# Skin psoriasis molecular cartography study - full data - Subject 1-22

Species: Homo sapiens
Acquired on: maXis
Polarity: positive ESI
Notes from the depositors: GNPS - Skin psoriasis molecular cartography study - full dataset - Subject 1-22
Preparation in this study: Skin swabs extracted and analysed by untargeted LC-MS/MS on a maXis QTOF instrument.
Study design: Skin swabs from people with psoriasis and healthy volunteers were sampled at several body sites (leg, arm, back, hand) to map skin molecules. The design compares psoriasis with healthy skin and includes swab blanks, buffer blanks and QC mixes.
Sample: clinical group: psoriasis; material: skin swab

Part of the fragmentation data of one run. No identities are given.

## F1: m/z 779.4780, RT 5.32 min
180.0582:0.074
203.1121:0.087
251.0756:0.083
268.2596:0.181
290.2417:0.107
307.1114:0.075
335.3077:0.264
389.1548:0.063
390.2683:0.062
393.3049:1.000
394.3182:0.169
395.3091:0.103
410.1740:0.072
437.1480:0.081
561.9712:0.065
663.2851:0.078
672.4042:0.063
678.2610:0.078
693.9830:0.109
694.9902:0.075
717.4297:0.072
777.4381:0.066

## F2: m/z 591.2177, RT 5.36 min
137.0571:0.718
163.0813:0.286
175.0763:0.291
189.0918:0.455
190.0952:0.295
203.1111:1.000
205.0469:0.195
225.0465:0.291
247.0589:0.577
253.0928:0.241
269.1445:0.300
275.1137:0.232
298.8236:0.218
308.8012:0.236
327.1544:0.200
327.2595:0.241
402.2166:0.205
402.9651:0.250
506.9923:0.195
532.0897:0.236
556.3188:0.259
591.2238:0.382

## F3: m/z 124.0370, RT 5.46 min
76.8995:0.062
124.0360:1.000

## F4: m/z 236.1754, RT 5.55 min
86.0976:1.000
118.9898:0.088
119.0499:0.565
125.0336:0.361
133.0084:0.327
173.0049:0.218
192.0698:0.456
192.9018:0.129
201.0904:0.258

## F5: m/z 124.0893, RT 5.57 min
123.0954:0.131
124.0330:0.150
124.0859:1.000

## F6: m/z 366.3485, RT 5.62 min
91.0379:0.103
123.0773:0.110
167.1014:0.085
169.0916:0.087
183.0355:0.059
213.0142:0.070
217.1534:0.094
225.0980:0.089
228.9827:0.096
281.2927:0.629
282.3024:0.089
285.1403:0.089
293.0505:0.037
303.1043:0.073
329.0495:0.123
351.1028:0.061
364.2456:0.075
366.3440:1.000

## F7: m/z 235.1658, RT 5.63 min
86.0960:1.000
125.0302:0.311
193.9452:0.379
197.8189:0.136
211.9163:0.341
217.1056:0.318

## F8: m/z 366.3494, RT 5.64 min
156.9459:0.081
185.0887:0.090
196.8567:0.085
199.1815:0.074
239.1142:0.112
281.2905:0.398
282.3002:0.117
297.0720:0.056
303.8881:0.080
307.3126:0.037
320.2943:0.046
321.3046:0.107
341.2474:0.073
348.2073:0.059
364.0171:0.019
366.3471:1.000

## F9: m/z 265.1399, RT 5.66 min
219.1058:0.151
223.0917:0.260
263.1595:0.242
265.1404:1.000

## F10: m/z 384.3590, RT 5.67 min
86.0601:0.119
125.0297:0.032
158.9488:0.041
178.1234:0.101
181.1209:0.097
221.1484:0.132
227.1199:0.102
236.1071:0.082
277.1765:0.050
282.2764:0.758
282.7461:0.024
283.2837:0.307
299.3159:0.130
304.9075:0.076
367.3257:0.061
384.3622:1.000

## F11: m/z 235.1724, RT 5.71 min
87.0952:0.797
207.1661:0.710
211.9816:1.000
218.0540:0.696

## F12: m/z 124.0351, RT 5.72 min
123.0801:0.110
124.0355:0.149
124.0868:1.000
124.4821:0.031

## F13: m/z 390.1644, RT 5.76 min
127.0740:0.281
135.1201:0.172
139.1108:0.166
149.0228:0.326
203.0235:0.214
217.0830:0.275
220.9733:0.275
223.1503:0.217
243.1624:0.297
253.0052:0.134
263.0790:0.141
269.1780:0.204
269.2488:0.204
270.0946:0.176
287.1905:0.297
302.9167:0.176
345.1261:0.172
349.1493:0.166
355.2636:0.169
367.1474:1.000
368.1394:0.201
385.1573:0.355

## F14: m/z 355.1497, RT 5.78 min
95.0235:0.246
129.0716:0.256
129.0853:0.208
132.0837:0.181
142.9443:0.154
144.9332:0.174
160.0189:0.225
227.1385:0.126
250.8053:0.157
253.1387:0.109
296.3004:0.140
321.2822:0.106
331.1873:0.246
331.2972:0.116
333.3033:0.256
339.1254:0.184
339.1553:0.119
355.1487:1.000

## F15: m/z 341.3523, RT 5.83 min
198.8542:0.034
225.2217:0.035
238.9350:0.055
239.2343:0.033
240.2333:0.034
296.2991:0.734
297.3017:0.184
305.2465:0.038
341.3556:1.000

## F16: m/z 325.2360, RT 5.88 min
133.1054:0.681
179.1409:0.702
199.0455:0.489
212.9901:0.404
243.1104:0.575
252.0772:0.383
267.1920:0.298
285.1389:1.000
286.2793:0.457
306.2061:0.351

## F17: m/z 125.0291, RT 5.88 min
83.0605:0.880
84.9606:1.000
102.9727:0.640
115.9606:0.707

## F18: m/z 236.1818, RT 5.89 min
86.0958:0.265
211.9986:0.187
236.1845:1.000

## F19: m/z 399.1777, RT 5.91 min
296.2945:1.000
297.2976:0.120
298.3002:0.046
399.1782:0.151

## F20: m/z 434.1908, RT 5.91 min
141.1117:0.172
223.1333:0.142
225.1323:0.210
241.1634:0.183
242.1422:0.146
243.1686:0.360
244.0234:0.198
249.1314:0.240
259.1518:0.154
261.0979:0.135
269.1828:0.198
289.1935:0.150
313.1990:0.157
331.2119:0.270
340.2122:0.202
365.1623:0.127
393.1512:0.333
394.1561:0.225
411.1364:0.206
411.1752:1.000
412.1702:0.139
429.1759:0.221

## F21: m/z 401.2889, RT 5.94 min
173.0999:0.032
179.0188:0.040
188.1163:0.030
239.2287:0.030
255.1669:0.041
259.1353:0.031
263.0761:0.039
293.9316:0.043
296.2960:1.000
297.2998:0.521
298.3060:0.066
311.8499:0.038
382.3279:0.042
394.0027:0.038
399.1827:0.208
399.2761:0.044
399.3051:0.048
399.3585:0.104
401.2870:0.781

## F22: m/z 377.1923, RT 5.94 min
169.0859:0.082
203.1047:0.060
209.1519:0.046
211.0328:0.085
219.0965:0.062
219.9306:0.058
230.2181:0.058
247.0537:0.071
297.2402:1.000
298.2435:0.216
299.2438:0.039
315.2221:0.069
331.2128:0.064
335.1962:0.050
337.1956:0.075
353.1885:0.107
369.2262:0.090
377.1892:0.140

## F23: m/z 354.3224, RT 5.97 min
147.0858:0.250
167.1835:0.324
169.1553:0.202
219.0972:0.118
269.1264:0.228
296.1485:0.211
296.2986:0.211
298.8371:0.167
307.1272:0.079
312.1917:0.197
331.3053:0.982
332.3086:0.114
333.2885:0.180
336.3124:0.158
352.3001:0.154
354.3212:1.000

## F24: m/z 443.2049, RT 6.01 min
151.0098:0.027
179.1016:0.042
195.0594:0.026
199.1529:0.032
213.0864:0.044
225.0408:0.022
225.9550:0.030
247.0893:0.024
263.1423:0.028
277.1982:0.030
341.2615:0.009
353.1542:0.012
357.2393:0.034
375.2474:0.027
385.1455:0.029
388.1794:0.040
389.2553:0.045
407.1583:0.018
425.3431:0.025
441.1967:0.033
441.3723:0.033
443.2056:1.000

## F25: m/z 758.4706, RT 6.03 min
155.1503:0.205
161.0974:0.518
177.1077:0.352
235.1841:0.160
275.1980:0.133
307.2260:0.126
343.1970:0.130
371.2624:0.120
383.1869:0.108
399.2497:0.142
443.1985:0.135
446.3577:0.120
451.3294:0.123
464.3194:0.120
526.2987:0.160
551.3317:0.130
559.3314:0.148
611.4055:0.108
642.3795:0.133
693.4474:0.151
756.5093:0.151
758.4752:1.000

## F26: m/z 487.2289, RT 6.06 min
107.0815:0.045
205.0796:0.032
207.1086:0.055
245.1424:0.035
261.0982:0.039
277.0061:0.035
293.1045:0.038
313.2578:0.048
313.2758:0.044
367.2866:0.044
369.1643:0.054
371.1600:0.035
408.2757:0.033
419.1780:0.099
426.2812:0.031
437.1918:0.145
439.3512:0.037
442.2050:0.044
443.5078:0.049
470.2915:0.031
471.3463:0.033
487.2290:1.000

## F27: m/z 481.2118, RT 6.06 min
95.0889:0.131
110.1072:0.091
117.0941:0.087
127.1109:0.155
175.0382:0.115
241.1449:0.084
253.0154:0.089
261.1688:0.211
296.2300:0.096
297.1042:0.091
315.2286:0.162
331.2148:0.180
375.2395:0.126
376.2567:0.094
385.2977:0.087
401.2614:0.094
411.2048:0.122
447.3004:0.096
465.2411:0.098
467.3658:0.115
479.3021:0.096
481.2178:1.000

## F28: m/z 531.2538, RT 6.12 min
177.1130:0.035
195.0509:0.040
199.0925:0.035
199.1398:0.026
206.0866:0.022
217.1441:0.033
235.1931:0.047
265.1353:0.026
273.9887:0.035
349.2571:0.037
354.2659:0.035
363.2456:0.040
411.3124:0.033
412.3004:0.034
451.2883:0.041
451.3160:0.043
452.3002:0.043
460.2028:0.022
489.3224:0.029
510.3131:0.025
529.3087:0.025
531.2568:1.000

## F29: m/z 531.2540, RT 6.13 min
99.0446:0.038
119.0899:0.058
143.1044:0.053
157.0903:0.032
187.1328:0.037
189.1192:0.035
209.0633:0.053
209.0855:0.033
228.1837:0.040
239.0856:0.090
271.2324:0.042
273.1660:0.031
296.3080:0.035
331.2723:0.030
371.2570:0.041
411.3103:0.042
451.3210:0.043
451.3616:0.071
452.3661:0.048
454.3613:0.036
529.2421:0.048
531.2587:1.000

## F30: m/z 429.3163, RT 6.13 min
95.0953:0.020
97.1023:0.091
221.1518:0.090
234.9335:0.043
241.0994:0.064
273.2688:0.066
299.2468:0.097
309.2681:0.064
323.3117:0.083
359.2968:0.073
370.1540:0.023
385.1482:0.051
401.3421:0.062
403.1337:0.102
427.1664:0.040
427.2386:0.055
427.3514:0.071
427.3891:0.058
429.3171:1.000

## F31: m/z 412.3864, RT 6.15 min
147.1296:0.311
175.9318:0.079
179.1357:0.323
223.1348:0.323
268.1388:0.311
288.1675:0.207
309.1931:0.195
310.3142:1.000
372.3337:0.152
382.1544:0.274
387.1692:0.183
410.3226:0.341

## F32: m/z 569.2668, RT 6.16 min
80.9478:0.148
103.0715:0.146
129.0932:0.162
184.0670:0.125
207.1044:0.158
213.0372:0.101
220.9618:0.104
232.1122:0.125
233.0589:0.118
234.7473:0.134
243.1786:0.115
253.0887:0.129
259.0902:0.167
269.1734:0.122
281.1566:0.136
295.1067:0.134
331.2177:0.111
431.3107:0.104
463.2829:0.125
489.3008:0.125
567.3184:0.518
569.2671:1.000

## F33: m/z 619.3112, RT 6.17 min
188.0118:0.034
227.9243:0.028
245.9353:0.034
246.9254:0.031
267.9406:0.047
269.9355:0.061
287.9467:0.059
290.9345:0.029
331.9500:0.048
349.9630:0.059
351.9516:0.043
352.9375:0.038
393.9660:0.050
413.9778:0.040
455.9839:0.052
457.9825:0.031
475.9958:0.053
477.9867:0.033
499.3628:0.055
540.0082:0.063
558.0116:0.037
619.3107:1.000

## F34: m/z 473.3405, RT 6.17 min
186.0652:0.096
187.1512:0.110
188.1466:0.126
189.1721:0.089
242.1510:0.080
264.1818:0.032
265.1333:0.101
297.1826:0.059
322.3039:0.130
331.1092:0.050
347.2175:0.066
349.1131:0.109
397.2766:0.041
404.1964:0.059
413.1940:0.068
435.3173:0.078
471.3031:0.055
471.4002:0.084
473.3430:1.000

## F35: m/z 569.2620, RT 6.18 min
159.1150:0.219
181.0818:0.195
187.1499:0.158
214.1139:0.182
233.0672:0.301
234.0717:0.195
251.0732:0.201
261.1783:0.188
262.1775:0.164
310.0728:0.152
339.1620:0.143
375.2434:0.152
379.2181:0.340
393.2213:0.152
401.2553:0.207
423.2204:0.204
445.2915:0.237
489.3100:0.423
531.3448:0.149
567.3146:0.596
567.3973:0.201
569.2687:1.000

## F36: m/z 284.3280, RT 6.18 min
76.0355:0.114
82.0776:0.083
165.1244:0.112
229.1866:0.086
258.1201:0.050
271.1572:0.022
284.3304:1.000

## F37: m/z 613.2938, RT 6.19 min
168.1115:0.126
197.2433:0.177
225.1162:0.131
241.1370:0.165
255.1565:0.123
293.1516:0.129
295.1530:0.146
314.2101:0.208
331.2174:0.105
365.2271:0.118
388.9351:0.121
395.2331:0.136
398.1169:0.144
401.2576:0.105
469.3258:0.121
473.3586:0.154
533.3399:0.180
543.3483:0.141
581.4022:0.149
597.3383:0.123
611.0239:0.141
613.2935:1.000

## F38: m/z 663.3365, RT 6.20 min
184.0721:0.015
223.0981:0.019
281.0811:0.018
283.1138:0.015
287.1521:0.027
305.2065:0.014
323.2635:0.015
339.2539:0.023
340.1561:0.019
346.1399:0.027
393.2930:0.014
397.2741:0.016
452.1291:0.015
537.3530:0.014
543.3943:0.108
544.3918:0.048
545.4014:0.023
561.4001:0.030
563.4004:0.028
620.3183:0.015
643.3593:0.015
663.3353:1.000

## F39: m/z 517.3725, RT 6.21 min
95.0446:0.093
135.1180:0.126
151.1096:0.082
167.1032:0.098
222.1238:0.089
245.1392:0.150
256.2038:0.098
286.1274:0.156
337.2504:0.065
359.2260:0.046
380.2616:0.056
415.2510:0.113
437.2521:0.076
479.3182:0.039
483.3182:0.069
496.3130:0.078
498.2948:0.069
499.3383:0.108
506.7814:0.091
514.1539:0.065
515.3568:0.137
517.3777:1.000

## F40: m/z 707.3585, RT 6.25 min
177.0477:0.022
191.0657:0.020
239.0844:0.020
333.1985:0.024
337.2337:0.024
349.1973:0.022
361.2314:0.021
381.2176:0.022
504.3300:0.020
510.3275:0.020
542.3024:0.023
587.4166:0.206
588.4128:0.041
605.4202:0.034
606.4266:0.043
607.4406:0.043
627.4703:0.080
628.4850:0.047
673.4736:0.024
690.3770:0.028
691.3129:0.026
707.3625:1.000

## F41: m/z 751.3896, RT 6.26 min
108.0847:0.042
161.1328:0.048
209.1116:0.033
213.1077:0.046
222.1439:0.031
242.0428:0.036
243.1232:0.034
263.0793:0.049
263.1447:0.036
297.0991:0.043
371.1518:0.051
385.2276:0.041
415.2669:0.033
624.3025:0.051
631.4313:0.091
632.4665:0.084
637.3566:0.032
649.4398:0.052
650.4611:0.056
651.4700:0.043
671.4920:0.099
751.3911:1.000

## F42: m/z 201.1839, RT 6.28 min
89.0615:0.233
135.1194:0.202
177.9546:0.061
201.1823:1.000

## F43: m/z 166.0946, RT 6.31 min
124.0892:0.296
128.3529:0.229
166.0953:1.000

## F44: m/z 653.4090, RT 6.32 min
101.0596:0.310
119.0798:0.226
149.0954:0.163
165.1158:0.218
177.1136:0.186
184.0725:1.000
185.0720:0.190
235.1197:0.210
241.0811:0.163
254.1350:0.171
267.1136:0.210
286.0754:0.171
321.2162:0.190
326.1427:0.242
379.1932:0.155
399.2279:0.155
431.9406:0.206
450.3047:0.246
466.3262:0.182
557.3123:0.182
583.3358:0.226
619.2842:0.159

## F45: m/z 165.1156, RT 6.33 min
107.0487:0.744
120.0871:1.000
124.0825:0.731
156.8575:0.244

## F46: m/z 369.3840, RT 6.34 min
123.0395:0.200
192.9737:0.085
217.0268:0.046
225.1272:0.144
239.2414:0.059
247.0961:0.134
268.2506:0.039
277.0894:0.187
286.2012:0.052
322.3099:0.118
324.3230:1.000
325.3255:0.462
366.2328:0.085
367.3507:0.197

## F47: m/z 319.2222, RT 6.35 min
105.0690:0.144
205.1525:0.169
207.0991:0.101
237.1056:0.078
241.2084:0.136
243.0356:0.139
278.8445:0.104
317.1969:0.116
317.2888:0.073
319.2209:1.000

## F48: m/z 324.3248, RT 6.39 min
183.0953:0.038
247.0887:0.038
263.2318:0.013
264.3149:0.037
305.2408:0.038
324.3285:1.000

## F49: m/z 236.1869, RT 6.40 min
86.1001:0.469
125.0343:0.757
125.0939:0.694
212.9977:0.333
227.1985:0.424
236.1831:1.000

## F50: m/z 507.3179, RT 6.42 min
95.0865:0.295
126.0591:0.422
133.0854:1.000
197.1562:0.440
199.0942:0.265
272.9150:0.265
289.1779:0.301
333.2373:0.253
339.2539:0.506
355.2767:0.205
385.1898:0.259
395.1861:0.175
415.2542:0.289
437.9371:0.205
438.3719:0.434
449.3651:0.759
450.3655:0.193
451.3647:0.313
453.3141:0.295
488.3773:0.193
505.3109:0.470
505.4226:0.169

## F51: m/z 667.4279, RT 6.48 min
87.0401:0.119
89.0622:0.063
133.0843:0.060
184.0718:1.000
185.0799:0.083
227.0530:0.074
230.0005:0.057
303.0817:0.070
307.1172:0.072
362.1345:0.063
401.2737:0.069
438.1750:0.058
459.3412:0.064
460.2551:0.062
487.3277:0.068
499.3465:0.060
511.3622:0.065
547.3613:0.059
609.0290:0.082
623.2031:0.060
665.4256:0.138
667.4227:0.188

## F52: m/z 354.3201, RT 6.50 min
87.0258:0.129
95.0816:0.146
140.0647:0.093
168.0321:0.086
209.1702:0.055
243.2122:0.114
248.0766:0.032
278.7700:0.093
295.2816:0.070
313.2947:0.065
331.3037:1.000
332.3129:0.538
333.3167:0.224
338.3452:0.154
338.7339:0.034
349.3050:0.148
354.3182:0.901

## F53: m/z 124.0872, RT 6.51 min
84.9603:0.104
124.0889:1.000

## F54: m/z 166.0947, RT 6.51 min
124.0896:1.000
125.0785:0.598
144.0080:0.742
162.0131:0.474
162.0476:0.186

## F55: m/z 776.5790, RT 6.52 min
89.0585:0.123
125.1265:0.150
133.0850:0.281
169.0850:0.185
203.0688:0.155
204.1148:0.140
252.1848:0.143
263.1595:0.140
283.0109:0.121
351.0329:0.145
362.1873:0.121
400.2511:0.153
497.3887:0.308
505.1348:0.135
518.3527:0.128
569.3238:0.121
635.3240:0.150
639.4123:0.135
641.4432:0.118
759.5264:0.138
773.5201:0.135
776.5753:1.000

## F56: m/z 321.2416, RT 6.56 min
99.0419:0.098
107.0913:0.103
191.0982:0.125
236.1347:0.191
261.8627:0.045
281.0822:0.141
295.2028:0.080
305.1873:0.090
319.2375:0.080
321.2374:1.000

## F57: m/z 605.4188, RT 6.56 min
75.0421:0.022
101.0932:0.019
133.0858:0.036
152.0303:0.024
166.0868:0.023
177.1057:0.021
199.1232:0.028
231.1206:0.016
231.1456:0.016
255.2290:0.019
273.2248:0.016
277.1834:0.022
394.9439:0.015
439.3234:0.031
445.3448:0.015
491.3090:0.016
501.3626:0.020
549.3934:0.018
553.4174:0.019
559.2271:0.017
603.4182:0.016
605.4227:1.000

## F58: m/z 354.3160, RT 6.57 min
95.0060:0.163
101.0457:0.244
119.0744:0.152
135.0846:0.184
147.0803:0.120
165.0968:0.156
207.0513:0.219
272.2432:0.191
295.2678:0.106
312.2794:0.187
313.2914:0.378
314.2871:0.138
317.2448:0.145
329.3228:0.198
331.3022:0.746
332.3046:0.629
333.2929:0.148
334.2552:0.156
341.6681:0.205
349.3156:0.159
350.3148:0.156
354.3206:1.000

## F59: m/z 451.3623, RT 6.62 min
99.1117:0.331
133.0868:1.000
137.1272:0.292
140.0178:0.337
177.1106:0.921
179.1042:0.309
179.1727:0.365
188.0992:0.286
201.1749:0.298
225.1593:0.376
227.1287:0.388
239.1594:0.365
256.8244:0.303
257.2520:0.449
283.1749:0.590
311.2484:0.275
315.1918:0.309
357.3169:0.421
371.0818:0.298
391.2778:0.388
403.3287:0.292
421.3307:0.275

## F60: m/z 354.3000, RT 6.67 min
100.0654:0.116
117.0709:0.148
135.0933:0.143
147.0796:0.089
164.1473:0.100
166.0932:0.118
177.1586:0.125
212.9914:0.141
230.1367:0.109
235.1868:0.105
274.2330:0.114
293.2293:0.105
298.8275:0.052
313.1134:0.152
313.2905:0.323
331.2988:1.000
332.3037:0.477
333.3085:0.093
349.3089:0.307
350.2765:0.123
351.3059:0.139
352.2218:0.089
